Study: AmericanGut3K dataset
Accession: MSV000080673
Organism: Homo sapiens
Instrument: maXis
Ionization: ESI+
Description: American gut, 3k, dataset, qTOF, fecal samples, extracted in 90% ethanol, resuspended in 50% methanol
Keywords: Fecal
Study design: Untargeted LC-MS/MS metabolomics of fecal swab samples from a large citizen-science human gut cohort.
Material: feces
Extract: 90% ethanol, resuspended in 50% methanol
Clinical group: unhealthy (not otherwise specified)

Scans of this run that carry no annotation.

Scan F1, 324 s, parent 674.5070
674.498[10000],
672.546[3076],
641.473[3589],
578.030[3247],
527.831[2820],
500.357[2734],
412.283[3076],
359.155[4016],
333.157[2991],
283.282[3333],
233.169[3162],
199.178[3674],
187.150[3076],
124.083[2734]

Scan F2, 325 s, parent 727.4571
725.324[695],
434.295[814],
433.293[1420],
417.284[993],
416.287[2195],
415.282[10000],
395.223[417],
376.291[486],
359.285[536],
358.285[1172],
357.279[874]

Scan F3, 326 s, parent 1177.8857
786.594[1978],
785.591[3845],
375.288[1213],
359.287[421],
358.282[2632],
357.280[10000],
215.180[426],
195.136[499],
175.149[449]

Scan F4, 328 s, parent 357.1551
247.168[6528],
215.179[10000],
195.139[7370],
175.149[6108],
161.130[9158],
145.099[7896],
136.118[6423],
135.117[6739],
133.100[5579],
119.084[5473],
109.100[8106],
105.070[6423],
95.086[5473],
81.070[7896]

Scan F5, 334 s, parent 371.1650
371.167[10000],
369.230[844],
348.002[844],
328.204[934],
327.206[903],
313.229[813],
228.978[1385],
215.180[783],
185.045[994],
181.096[753],
133.084[964],
99.083[844],
98.975[813],
93.071[753]

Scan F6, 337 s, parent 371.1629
371.161[10000],
360.013[631],
345.209[607],
339.001[607],
330.130[461],
328.206[486],
311.183[801],
260.139[825],
247.172[583],
216.927[461],
208.114[631],
146.036[486],
133.088[728],
129.056[437]

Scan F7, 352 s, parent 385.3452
385.348[10000],
383.233[1962],
383.202[2244],
365.196[2524],
342.201[1869],
312.257[1683],
255.158[3273],
241.054[2618],
200.037[1683],
187.147[2056],
141.124[2430]

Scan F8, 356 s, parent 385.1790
385.181[10000],
383.332[707],
383.266[1250],
383.203[613],
368.133[613],
336.993[613],
309.213[543],
297.170[590],
263.997[967],
261.049[660],
214.024[802],
157.114[731],
138.100[637],
107.071[778]

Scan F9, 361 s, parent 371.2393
371.237[10000],
355.231[453],
354.246[431],
349.003[582],
339.027[754],
338.293[431],
309.161[625],
302.175[539],
284.104[603],
277.109[560],
235.215[776],
197.177[453],
149.134[560],
133.073[603]

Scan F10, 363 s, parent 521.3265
521.320[961],
418.276[1337],
417.286[2028],
416.281[10000],
389.287[1306],
388.290[2522],
298.280[871],
257.270[1516],
256.260[4009],
179.037[3108],
160.043[901],
157.059[1532],
150.056[1036],
133.032[1216]

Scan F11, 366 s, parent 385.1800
385.177[10000],
383.319[511],
327.264[409],
306.242[429],
298.105[470],
280.294[634],
271.138[675],
205.198[552],
151.108[429],
141.092[409],
137.132[613],
135.171[409],
133.064[1022],
113.094[552]

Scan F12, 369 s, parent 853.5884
853.591[10000],
851.406[398],
851.091[315],
850.646[290],
849.647[298],
848.660[323],
642.287[282],
613.293[273],
610.822[273],
610.709[315],
596.395[307],
480.155[273],
479.241[298],
237.116[282]
